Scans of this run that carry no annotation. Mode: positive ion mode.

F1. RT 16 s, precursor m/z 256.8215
[80.949, 1000]|[82.947, 354]|[98.983, 38]|[104.110, 31]|[123.056, 54]|[143.015, 35]|[160.039, 31]|[164.932, 168]

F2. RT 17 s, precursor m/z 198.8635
[80.950, 1000]|[82.947, 311]|[164.936, 174]

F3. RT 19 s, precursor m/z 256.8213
[80.949, 1000]|[82.946, 595]|[86.096, 73]|[104.111, 56]|[123.063, 57]|[124.061, 43]|[132.992, 60]|[164.932, 133]|[202.066, 34]

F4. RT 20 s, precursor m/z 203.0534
[82.948, 90]|[84.082, 633]|[85.031, 80]|[86.067, 62]|[92.099, 41]|[95.048, 55]|[112.113, 1000]|[113.117, 62]|[129.141, 186]|[146.053, 49]|[164.933, 113]|[199.145, 36]

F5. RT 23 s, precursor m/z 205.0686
[84.081, 250]|[85.031, 1000]|[85.087, 77]|[96.044, 62]|[112.111, 178]|[113.115, 156]|[127.126, 91]|[129.079, 77]|[144.090, 123]|[144.105, 75]|[157.072, 46]|[158.089, 91]|[205.070, 305]

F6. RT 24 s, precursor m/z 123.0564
[78.035, 102]|[80.051, 850]|[96.045, 169]|[105.046, 38]|[123.056, 1000]

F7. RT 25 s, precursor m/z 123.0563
[78.034, 148]|[80.051, 1000]|[96.046, 193]|[123.056, 916]

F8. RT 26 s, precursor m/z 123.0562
[78.036, 117]|[80.051, 863]|[81.054, 64]|[96.045, 79]|[105.043, 34]|[123.056, 1000]

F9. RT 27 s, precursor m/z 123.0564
[78.034, 71]|[80.050, 621]|[92.060, 23]|[96.046, 140]|[123.056, 1000]

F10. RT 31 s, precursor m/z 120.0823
[77.042, 31]|[91.055, 185]|[93.072, 138]|[95.052, 81]|[102.048, 41]|[103.056, 1000]|[105.046, 130]|[120.082, 694]

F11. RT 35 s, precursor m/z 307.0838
[76.023, 251]|[84.045, 1000]|[85.040, 207]|[88.027, 86]|[116.017, 235]|[123.055, 82]|[133.994, 82]|[139.038, 98]|[142.032, 110]|[142.051, 84]|[176.066, 106]|[177.038, 94]|[185.037, 172]|[186.037, 110]|[231.047, 143]|[243.042, 123]|[283.025, 84]|[305.167, 180]

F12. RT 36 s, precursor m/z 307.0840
[76.023, 454]|[82.946, 264]|[84.046, 1000]|[85.031, 208]|[85.051, 201]|[96.044, 187]|[102.056, 356]|[105.978, 169]|[118.974, 169]|[137.022, 130]|[162.021, 218]|[176.066, 317]|[185.037, 187]|[202.046, 137]|[211.073, 169]|[231.043, 166]|[243.039, 148]|[305.160, 187]

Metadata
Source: Mus musculus
Acquired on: maXis
Preparation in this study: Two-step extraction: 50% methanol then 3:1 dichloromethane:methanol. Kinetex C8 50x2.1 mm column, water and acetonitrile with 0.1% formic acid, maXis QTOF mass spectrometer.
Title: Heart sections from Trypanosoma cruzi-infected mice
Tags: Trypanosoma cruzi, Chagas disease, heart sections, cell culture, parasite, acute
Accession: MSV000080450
